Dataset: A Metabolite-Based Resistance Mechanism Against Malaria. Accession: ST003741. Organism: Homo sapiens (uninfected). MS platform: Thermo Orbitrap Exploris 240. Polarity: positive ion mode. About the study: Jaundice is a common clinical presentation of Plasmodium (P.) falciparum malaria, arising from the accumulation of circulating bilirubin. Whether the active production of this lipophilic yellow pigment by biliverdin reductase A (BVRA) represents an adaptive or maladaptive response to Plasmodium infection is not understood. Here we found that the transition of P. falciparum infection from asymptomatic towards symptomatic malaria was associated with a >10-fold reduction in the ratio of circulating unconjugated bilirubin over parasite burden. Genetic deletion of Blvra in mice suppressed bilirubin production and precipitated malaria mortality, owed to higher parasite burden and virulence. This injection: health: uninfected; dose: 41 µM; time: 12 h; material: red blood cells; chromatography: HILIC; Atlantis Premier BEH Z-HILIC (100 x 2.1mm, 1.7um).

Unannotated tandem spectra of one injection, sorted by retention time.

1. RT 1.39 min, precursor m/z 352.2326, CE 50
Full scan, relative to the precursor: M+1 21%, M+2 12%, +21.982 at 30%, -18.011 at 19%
192.5135 = 69, 149.8243 = 70, 104.6029 = 73, 93.7518 = 78, 81.0700 = 90, 51.5523 = 100

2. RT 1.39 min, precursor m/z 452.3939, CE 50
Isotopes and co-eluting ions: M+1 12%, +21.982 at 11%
347.5539 = 78, 116.7530 = 74, 96.1660 = 78, 92.9325 = 74, 89.7858 = 80, 89.0598 = 100, 85.0285 = 83, 75.3735 = 72, 72.5810 = 65

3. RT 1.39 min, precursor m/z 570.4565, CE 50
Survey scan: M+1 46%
517.0862 = 58, 467.2482 = 59, 454.9210 = 62, 443.9790 = 59, 173.0005 = 59, 133.0862 = 77, 89.0595 = 100

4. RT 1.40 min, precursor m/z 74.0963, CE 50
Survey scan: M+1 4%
74.0964 = 100, 46.0651 = 10

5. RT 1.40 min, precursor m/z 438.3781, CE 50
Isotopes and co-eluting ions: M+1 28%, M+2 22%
350.0959 = 33, 267.3141 = 40, 133.0862 = 46, 89.0597 = 86, 85.0287 = 100

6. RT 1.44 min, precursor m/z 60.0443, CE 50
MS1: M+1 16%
60.0444 = 100, 43.0178 = 37, 42.0339 = 2

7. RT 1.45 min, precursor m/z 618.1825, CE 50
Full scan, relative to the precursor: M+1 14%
560.1667 = 89, 559.1676 = 12, 558.1725 = 11, 501.1487 = 100, 500.1518 = 69, 499.1513 = 38, 498.1486 = 31, 486.1341 = 15, 485.1184 = 13, 484.1272 = 9, 85.0674 = 8, 67.0578 = 8

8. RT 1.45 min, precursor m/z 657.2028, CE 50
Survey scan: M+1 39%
462.7430 = 100, 184.6282 = 87, 118.9813 = 67, 108.4084 = 95, 101.2478 = 79, 100.2311 = 73, 73.2926 = 76

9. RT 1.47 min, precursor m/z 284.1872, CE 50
276.7345 = 44, 173.5213 = 48, 94.2224 = 40, 89.0599 = 100, 70.5609 = 47

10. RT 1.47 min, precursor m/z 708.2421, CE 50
665.1486 = 12, 607.3936 = 18, 551.3290 = 75, 495.2658 = 100, 439.2029 = 43, 383.1414 = 53, 327.0775 = 71

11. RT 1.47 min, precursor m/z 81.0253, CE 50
65.9935 = 100, 64.9857 = 5, 64.0142 = 10, 63.0064 = 55, 54.0336 = 2, 42.0338 = 15

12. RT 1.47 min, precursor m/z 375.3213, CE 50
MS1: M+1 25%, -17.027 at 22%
326.2155 = 93, 216.0959 = 100, 57.8246 = 99, 54.6110 = 96

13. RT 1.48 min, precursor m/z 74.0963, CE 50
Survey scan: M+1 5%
74.0964 = 100, 46.0651 = 10

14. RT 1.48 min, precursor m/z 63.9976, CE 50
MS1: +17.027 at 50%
49.7994 = 100

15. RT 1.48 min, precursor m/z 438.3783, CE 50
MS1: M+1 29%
340.7800 = 60, 329.7007 = 59, 302.9133 = 65, 89.0599 = 100

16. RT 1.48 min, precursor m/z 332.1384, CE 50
240.2686 = 23, 91.0542 = 100, 58.0651 = 39

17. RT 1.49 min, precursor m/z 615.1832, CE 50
615.1827 = 100, 557.1611 = 19, 556.1702 = 67, 555.1656 = 4, 498.1494 = 16, 497.1546 = 74, 496.1497 = 47, 495.1429 = 8, 483.1303 = 4, 482.1309 = 15, 481.1269 = 11, 468.1134 = 2, 467.1095 = 5, 466.1053 = 3

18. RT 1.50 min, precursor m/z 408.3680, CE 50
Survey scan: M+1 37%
391.5995 = 100, 129.3975 = 78, 60.4160 = 83

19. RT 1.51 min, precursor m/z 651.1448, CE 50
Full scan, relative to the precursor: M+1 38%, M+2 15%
651.1426 = 15, 615.1698 = 100, 557.1624 = 48, 542.1370 = 20, 541.1231 = 15, 498.1514 = 40, 497.1405 = 59, 483.1284 = 35, 482.1162 = 28, 270.9318 = 13, 203.2310 = 12, 166.0053 = 12

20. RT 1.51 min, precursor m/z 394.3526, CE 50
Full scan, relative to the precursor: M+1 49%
245.7939 = 86, 218.6980 = 92, 181.9433 = 90, 155.0993 = 100, 69.5881 = 96, 53.6700 = 87, 52.1075 = 88

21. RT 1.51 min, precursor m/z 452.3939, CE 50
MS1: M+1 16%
315.7815 = 60, 135.8290 = 50, 133.0146 = 81, 89.0599 = 100

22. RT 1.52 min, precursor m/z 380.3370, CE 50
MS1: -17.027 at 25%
178.0098 = 95, 117.1763 = 94, 113.8379 = 81, 56.0573 = 100, 50.0906 = 86

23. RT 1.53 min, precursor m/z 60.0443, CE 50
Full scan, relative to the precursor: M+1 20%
60.0444 = 100, 43.0178 = 38, 42.0338 = 1

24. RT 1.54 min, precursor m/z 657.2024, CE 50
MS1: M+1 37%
616.1786 = 100, 228.4199 = 30, 126.8013 = 31

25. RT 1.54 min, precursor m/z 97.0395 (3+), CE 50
256.6401 = 2, 202.0930 = 3, 171.0882 = 2, 135.4718 = 2, 102.6466 = 2, 97.0396 = 100, 95.0239 = 3, 91.3709 = 2, 73.7232 = 3, 69.0447 = 18, 61.7551 = 2, 56.9708 = 3

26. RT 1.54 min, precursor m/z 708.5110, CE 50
696.3683 = 27, 611.6291 = 30, 607.3925 = 48, 551.3301 = 97, 495.2685 = 100, 439.2035 = 34, 383.1399 = 63, 327.0787 = 66, 80.8968 = 25

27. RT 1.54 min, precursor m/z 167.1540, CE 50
167.1541 = 100, 136.8084 = 13

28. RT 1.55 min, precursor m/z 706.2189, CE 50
616.1724 = 100, 290.3264 = 45, 245.0518 = 44

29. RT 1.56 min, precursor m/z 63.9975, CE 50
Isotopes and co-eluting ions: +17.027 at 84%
63.9977 = 100, 52.9893 = 18, 46.9950 = 54, 42.0337 = 33

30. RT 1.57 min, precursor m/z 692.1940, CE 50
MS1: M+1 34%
616.1734 = 8, 614.1802 = 100, 557.1661 = 11, 555.1675 = 79, 496.1544 = 68, 495.1470 = 41, 481.1334 = 15, 358.0694 = 5, 79.8728 = 5

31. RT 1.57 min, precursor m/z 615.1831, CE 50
615.1828 = 100, 557.1616 = 20, 556.1700 = 79, 555.1652 = 4, 498.1500 = 27, 497.1555 = 79, 496.1498 = 52, 495.1438 = 9, 483.1300 = 5, 482.1333 = 17, 481.1231 = 9, 480.1197 = 3, 468.1057 = 4, 467.1060 = 5

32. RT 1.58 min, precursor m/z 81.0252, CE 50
65.9935 = 100, 64.9856 = 5, 64.0141 = 12, 63.0064 = 47, 48.9907 = 3, 42.0338 = 18

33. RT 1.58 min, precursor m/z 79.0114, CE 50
63.9977 = 100, 62.9898 = 3, 62.0185 = 12, 61.0106 = 51, 46.9950 = 3, 42.0338 = 18

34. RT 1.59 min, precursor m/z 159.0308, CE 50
146.9001 = 83, 112.5710 = 98, 102.3492 = 93, 99.6923 = 82, 97.1367 = 88, 68.9080 = 100, 62.1182 = 88, 56.5045 = 88, 44.0138 = 80

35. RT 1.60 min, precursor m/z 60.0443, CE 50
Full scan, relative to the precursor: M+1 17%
60.0444 = 100, 43.0178 = 36, 42.0337 = 1

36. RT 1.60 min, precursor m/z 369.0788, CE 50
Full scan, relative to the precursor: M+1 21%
310.4541 = 83, 232.7026 = 82, 189.2290 = 87, 136.6893 = 83, 128.4526 = 84, 95.1105 = 100, 74.6891 = 90, 63.4009 = 80

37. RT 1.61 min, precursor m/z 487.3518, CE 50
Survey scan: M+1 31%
483.5838 = 83, 346.3309 = 100, 263.2448 = 65, 214.8214 = 68, 86.9704 = 74, 85.8933 = 70

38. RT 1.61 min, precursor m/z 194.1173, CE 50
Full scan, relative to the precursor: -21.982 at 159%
194.1176 = 38, 135.0438 = 100, 107.0494 = 26, 58.0651 = 25

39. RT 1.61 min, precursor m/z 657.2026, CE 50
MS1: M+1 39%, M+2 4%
536.2455 = 91, 535.6790 = 80, 465.6365 = 79, 286.3026 = 86, 168.3958 = 78, 85.8380 = 84, 73.3577 = 73, 71.1391 = 100

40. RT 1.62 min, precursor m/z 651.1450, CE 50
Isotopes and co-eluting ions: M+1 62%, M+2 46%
651.1443 = 26, 616.1789 = 12, 615.1678 = 100, 600.1388 = 11, 557.1633 = 45, 556.1535 = 19, 542.1397 = 24, 541.1313 = 28, 498.1494 = 50, 497.1420 = 48, 496.1394 = 11, 483.1267 = 43, 482.1202 = 32, 481.1122 = 14

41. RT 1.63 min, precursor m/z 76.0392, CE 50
76.0394 = 100, 72.8319 = 44, 46.4668 = 40

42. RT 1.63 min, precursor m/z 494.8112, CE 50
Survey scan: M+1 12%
346.3891 = 97, 275.0604 = 89, 228.4190 = 100

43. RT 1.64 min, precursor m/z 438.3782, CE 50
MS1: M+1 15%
187.0277 = 54, 127.9626 = 49, 89.0598 = 100, 69.5557 = 55

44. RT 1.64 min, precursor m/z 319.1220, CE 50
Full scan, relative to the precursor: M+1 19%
304.1012 = 100, 261.8085 = 51, 248.8000 = 51, 109.0761 = 57, 86.9707 = 47, 56.9940 = 44

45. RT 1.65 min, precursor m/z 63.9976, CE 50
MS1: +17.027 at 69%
44.2737 = 100

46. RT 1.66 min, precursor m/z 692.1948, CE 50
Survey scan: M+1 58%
614.1770 = 61, 555.1664 = 100, 497.1445 = 49, 496.1567 = 87, 495.1404 = 39, 484.0656 = 30, 424.0305 = 34, 391.4669 = 32, 188.8790 = 31

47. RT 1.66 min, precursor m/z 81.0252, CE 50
65.9935 = 100, 64.9857 = 3, 64.0143 = 11, 63.0064 = 56, 42.0338 = 16

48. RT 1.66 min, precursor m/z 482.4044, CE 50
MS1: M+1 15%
455.4502 = 26, 439.6636 = 28, 184.0741 = 48, 125.0005 = 33, 104.1071 = 100, 96.9824 = 26, 89.0597 = 51, 86.0965 = 58, 63.9259 = 25, 57.0087 = 25, 55.9216 = 26

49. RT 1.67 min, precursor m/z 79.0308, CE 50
63.9977 = 100, 62.9901 = 5, 62.0184 = 11, 61.0106 = 54, 46.9950 = 3, 42.0338 = 18

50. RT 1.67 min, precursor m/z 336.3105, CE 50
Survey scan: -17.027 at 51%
322.4980 = 97, 218.3589 = 96, 145.2264 = 83, 74.2281 = 85, 71.9248 = 100, 57.6382 = 100

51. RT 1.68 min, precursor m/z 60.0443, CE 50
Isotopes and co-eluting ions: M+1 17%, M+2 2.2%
60.0443 = 100, 43.0178 = 38, 42.0337 = 2

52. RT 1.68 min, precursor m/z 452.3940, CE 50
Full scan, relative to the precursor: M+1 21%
233.9782 = 73, 100.5860 = 61, 89.0601 = 100, 73.0170 = 56

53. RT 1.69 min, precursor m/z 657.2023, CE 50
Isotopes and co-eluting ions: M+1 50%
641.1069 = 79, 238.3059 = 67, 203.6202 = 72, 183.5870 = 73, 182.7953 = 66, 174.2631 = 81, 119.4649 = 77, 94.3661 = 100, 71.5982 = 85

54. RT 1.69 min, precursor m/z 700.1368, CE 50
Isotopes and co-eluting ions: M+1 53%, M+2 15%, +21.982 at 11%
617.1756 = 100, 520.9327 = 62, 350.9765 = 63, 338.7091 = 74

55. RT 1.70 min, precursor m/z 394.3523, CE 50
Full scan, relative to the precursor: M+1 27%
394.3487 = 100, 261.8860 = 52, 256.4829 = 49

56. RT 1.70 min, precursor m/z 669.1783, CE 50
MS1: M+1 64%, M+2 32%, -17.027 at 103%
616.1793 = 100, 557.1634 = 61, 402.5378 = 33, 250.5698 = 37, 177.6067 = 36, 141.1211 = 36, 118.3156 = 40, 82.6922 = 35, 77.1656 = 37, 72.3722 = 33

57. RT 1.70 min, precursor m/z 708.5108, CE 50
607.3911 = 46, 591.8001 = 44, 551.3334 = 67, 495.2656 = 100, 439.2033 = 43, 383.1409 = 45, 327.0795 = 57

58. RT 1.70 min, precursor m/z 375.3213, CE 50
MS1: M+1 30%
249.4515 = 100, 110.8298 = 99, 55.5581 = 98, 53.6242 = 91

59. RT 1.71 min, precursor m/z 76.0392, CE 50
76.0391 = 100, 72.8197 = 41, 63.3238 = 43, 54.4259 = 41, 46.2360 = 43, 45.7334 = 39, 44.7741 = 43

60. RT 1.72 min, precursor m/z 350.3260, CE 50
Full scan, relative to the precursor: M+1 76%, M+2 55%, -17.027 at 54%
333.5872 = 74, 228.4134 = 100, 79.9663 = 71, 68.3706 = 83
